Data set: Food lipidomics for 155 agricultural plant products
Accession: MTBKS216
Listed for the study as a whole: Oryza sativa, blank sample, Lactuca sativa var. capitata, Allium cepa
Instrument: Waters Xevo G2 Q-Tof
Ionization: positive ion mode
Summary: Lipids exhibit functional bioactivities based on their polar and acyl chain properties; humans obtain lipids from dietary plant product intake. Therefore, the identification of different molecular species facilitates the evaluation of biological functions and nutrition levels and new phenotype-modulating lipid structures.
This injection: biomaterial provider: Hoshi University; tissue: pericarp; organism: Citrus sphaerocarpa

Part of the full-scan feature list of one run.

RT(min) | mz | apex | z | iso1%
4.65 | 391.280 | 8.0e2 | - | -
4.65 | 844.654 | 7.7e2 | - | -
4.65 | 717.513 | 5.9e2 | - | -
4.65 | 170.134 | 5.2e2 | - | -
4.65 | 707.581 | 4.4e2 | - | -
4.66 | 898.713 | 1.2e3 | - | -
4.66 | 864.676 | 8.6e2 | - | -
4.66 | 893.709 | 7.8e2 | - | -
4.66 | 915.758 | 5.5e2 | - | -
4.66 | 666.548 | 4.4e2 | - | -
4.66 | 697.470 | 3.9e2 | - | -
4.66 | 337.283 | 3.7e2 | - | -
4.69 | 497.436 | 1.3e3 | - | -
4.69 | 881.686 | 1.1e3 | - | -
4.69 | 922.709 | 8.4e2 | - | -
4.69 | 715.510 | 8.2e2 | - | -
4.69 | 778.532 | 4.6e2 | - | -
4.69 | 873.632 | 4.0e2 | - | -
4.69 | 889.713 | 3.7e2 | - | -
4.69 | 297.258 | 3.5e2 | - | -
4.71 | 716.515 | 1.1e3 | - | -
4.71 | 937.706 | 9.0e2 | - | -
4.71 | 709.568 | 6.6e2 | - | -
4.71 | 715.496 | 6.5e2 | - | -
4.71 | 701.584 | 6.5e2 | - | -
4.71 | 831.599 | 6.2e2 | - | -
4.71 | 957.765 | 4.8e2 | - | -
4.71 | 845.651 | 3.7e2 | - | -
4.71 | 151.125 | 3.2e2 | - | -
4.72 | 391.289 | 1.1e3 | - | -
4.72 | 941.732 | 9.4e2 | 1 | 38
4.72 | 566.474 | 8.9e2 | - | -
4.72 | 849.652 | 8.3e2 | 1 | 36
4.72 | 1565.232 | 4.0e2 | - | -
4.73 | 882.702 | 1.4e3 | - | -
4.73 | 830.576 | 1.2e3 | - | -
4.73 | 147.932 | 1.1e3 | - | -
4.73 | 686.567 | 1.0e3 | - | -
4.73 | 566.453 | 1.0e3 | - | -
4.73 | 365.280 | 9.5e2 | - | -
4.73 | 938.749 | 5.3e2 | - | -
4.73 | 942.779 | 4.6e2 | - | -
4.73 | 909.733 | 4.4e2 | - | -
4.73 | 383.281 | 4.1e2 | - | -
4.73 | 738.592 | 3.9e2 | - | -
4.73 | 743.601 | 3.8e2 | - | -
4.75 | 742.586 | 9.2e2 | 1 | 45
4.75 | 700.566 | 8.1e2 | - | -
4.75 | 894.663 | 8.0e2 | - | -
4.75 | 188.958 | 7.4e2 | - | -
4.75 | 716.584 | 5.0e2 | - | -
4.75 | 905.696 | 3.5e2 | - | -
4.75 | 1556.236 | 3.3e2 | - | -
4.77 | 913.713 | 1.3e3 | - | -
4.77 | 1327.083 | 1.2e3 | 1 | 111
4.77 | 497.428 | 1.2e3 | - | -
4.77 | 988.592 | 9.5e2 | 1 | 78
4.77 | 778.541 | 4.1e2 | - | -
4.77 | 917.688 | 3.4e2 | - | -
4.78 | 700.588 | 1.3e3 | - | -
4.78 | 923.716 | 7.8e2 | - | -
4.78 | 678.558 | 7.5e2 | - | -
4.78 | 383.297 | 4.5e2 | - | -
4.78 | 677.494 | 3.9e2 | - | -
4.80 | 629.451 | 8.9e2 | - | -
4.80 | 593.491 | 6.9e2 | - | -
4.80 | 664.577 | 4.8e2 | - | -
4.80 | 682.559 | 3.8e2 | - | -
4.80 | 927.776 | 3.2e2 | - | -
4.82 | 892.712 | 1.5e3 | - | -
4.82 | 780.557 | 9.6e2 | - | -
4.82 | 169.131 | 6.0e2 | - | -
4.82 | 902.681 | 5.8e2 | - | -
4.82 | 697.570 | 4.1e2 | - | -
4.82 | 954.778 | 3.5e2 | - | -
4.85 | 573.494 | 1.2e3 | - | -
4.85 | 952.753 | 8.3e2 | - | -
4.85 | 878.705 | 7.7e2 | - | -
4.85 | 575.503 | 7.6e2 | - | -
4.85 | 951.730 | 7.5e2 | - | -
4.85 | 932.749 | 6.8e2 | - | -
4.85 | 919.699 | 6.8e2 | - | -
4.85 | 455.347 | 6.5e2 | - | -
4.85 | 666.540 | 5.1e2 | - | -
4.85 | 718.594 | 5.0e2 | - | -
4.85 | 725.565 | 4.5e2 | - | -
4.85 | 600.512 | 4.5e2 | - | -
4.85 | 601.503 | 4.4e2 | - | -
4.86 | 190.956 | 8.4e2 | - | -
4.86 | 339.292 | 4.7e2 | - | -
4.86 | 736.584 | 3.2e2 | - | -
4.87 | 889.696 | 8.6e2 | - | -
4.87 | 663.581 | 4.8e2 | - | -
4.87 | 673.486 | 3.9e2 | - | -
4.87 | 978.772 | 3.8e2 | - | -
4.89 | 778.634 | 1.3e3 | - | -
4.89 | 596.534 | 1.1e3 | - | -
4.89 | 890.688 | 6.4e2 | - | -
4.89 | 692.520 | 5.2e2 | - | -
4.89 | 129.102 | 4.1e2 | - | -
4.89 | 950.757 | 3.5e2 | - | -
4.90 | 746.580 | 1.3e3 | - | -
4.90 | 599.508 | 9.6e2 | - | -
4.90 | 780.540 | 8.3e2 | 1 | 39
4.90 | 128.109 | 5.3e2 | - | -
4.90 | 905.680 | 4.3e2 | - | -
4.90 | 858.617 | 3.8e2 | - | -
4.92 | 856.607 | 1.5e3 | - | -
4.92 | 937.735 | 1.4e3 | - | -
4.92 | 762.600 | 1.2e3 | - | -
4.92 | 958.779 | 9.6e2 | - | -
4.92 | 801.651 | 8.1e2 | - | -
4.92 | 918.724 | 5.3e2 | - | -
4.92 | 887.677 | 4.8e2 | - | -
4.92 | 690.564 | 4.7e2 | - | -
4.92 | 511.450 | 3.6e2 | - | -
4.92 | 971.776 | 3.1e2 | - | -
4.93 | 928.768 | 1.5e3 | - | -
4.93 | 920.695 | 1.4e3 | 1 | 39
4.93 | 689.550 | 1.2e3 | - | -
4.93 | 714.510 | 1.1e3 | - | -
4.93 | 668.564 | 9.7e2 | - | -
4.93 | 929.754 | 7.9e2 | 1 | 46
4.93 | 944.772 | 7.6e2 | - | -
4.93 | 908.739 | 7.0e2 | - | -
4.93 | 714.594 | 5.5e2 | - | -
4.93 | 188.955 | 5.4e2 | - | -
4.93 | 954.748 | 4.6e2 | - | -
4.93 | 692.527 | 4.3e2 | - | -
4.93 | 727.592 | 3.9e2 | - | -
4.93 | 878.673 | 3.8e2 | - | -
4.93 | 575.492 | 3.7e2 | - | -
4.93 | 611.181 | 3.7e2 | - | -
4.95 | 707.557 | 1.1e3 | 1 | 64
4.95 | 1583.283 | 6.4e2 | - | -
4.95 | 798.622 | 6.0e2 | - | -
4.95 | 261.225 | 3.5e2 | - | -
4.95 | 974.743 | 3.3e2 | - | -
4.97 | 957.811 | 1.2e3 | - | -
4.97 | 707.568 | 8.7e2 | - | -
4.97 | 798.660 | 6.6e2 | - | -
4.97 | 893.733 | 4.7e2 | - | -
4.98 | 728.588 | 1.1e3 | - | -
4.98 | 954.769 | 5.6e2 | - | -
4.98 | 689.560 | 5.6e2 | - | -
4.98 | 929.745 | 5.6e2 | - | -
4.98 | 392.287 | 5.4e2 | - | -
4.98 | 997.788 | 3.9e2 | - | -
4.98 | 709.575 | 3.7e2 | - | -
5.00 | 960.594 | 1.2e3 | - | -
5.00 | 981.781 | 9.2e2 | - | -
5.00 | 998.714 | 4.1e2 | - | -
5.00 | 781.562 | 3.5e2 | - | -
5.00 | 697.486 | 3.3e2 | - | -
5.00 | 431.382 | 3.3e2 | - | -
5.00 | 757.586 | 3.2e2 | - | -
5.01 | 891.700 | 1.2e3 | - | -
5.01 | 785.570 | 1.0e3 | - | -
5.01 | 652.527 | 8.8e2 | - | -
5.01 | 846.626 | 4.5e2 | - | -
5.01 | 729.615 | 3.1e2 | - | -
5.03 | 149.024 | 6.6e2 | - | -
5.03 | 846.596 | 5.9e2 | - | -
5.03 | 605.513 | 5.5e2 | - | -
5.04 | 812.624 | 1.1e3 | - | -
5.04 | 908.723 | 9.3e2 | - | -
5.04 | 984.797 | 7.8e2 | - | -
5.04 | 170.128 | 6.2e2 | - | -
5.04 | 762.576 | 5.9e2 | - | -
5.06 | 870.714 | 1.2e3 | - | -
5.06 | 903.711 | 9.0e2 | - | -
5.06 | 171.147 | 4.6e2 | - | -
5.06 | 966.750 | 3.5e2 | - | -
5.09 | 594.516 | 1.4e3 | - | -
5.09 | 938.743 | 1.2e3 | 1 | 83
5.09 | 775.609 | 5.4e2 | - | -
5.09 | 902.712 | 3.1e2 | - | -
5.12 | 939.753 | 1.3e3 | - | -
5.12 | 920.709 | 1.1e3 | - | -
5.12 | 1031.825 | 8.2e2 | - | -
5.12 | 708.563 | 7.0e2 | - | -
5.12 | 946.712 | 3.7e2 | - | -
5.16 | 1598.303 | 1.4e3 | - | -
5.16 | 870.626 | 1.4e3 | 1 | 43
5.16 | 970.808 | 1.4e3 | - | -
5.16 | 598.539 | 1.0e3 | - | -
5.16 | 982.785 | 8.9e2 | - | -
5.16 | 650.573 | 8.6e2 | - | -
5.16 | 677.573 | 4.3e2 | - | -
5.19 | 816.662 | 8.0e2 | - | -
5.19 | 188.958 | 7.0e2 | - | -
5.19 | 339.291 | 5.6e2 | - | -
5.19 | 733.582 | 5.1e2 | - | -
5.19 | 689.495 | 4.0e2 | - | -
5.20 | 667.568 | 1.2e3 | - | -
5.20 | 954.758 | 9.7e2 | - | -
5.20 | 877.695 | 7.9e2 | - | -
5.20 | 983.818 | 7.7e2 | - | -
5.20 | 190.959 | 5.7e2 | - | -
5.20 | 803.636 | 4.1e2 | - | -
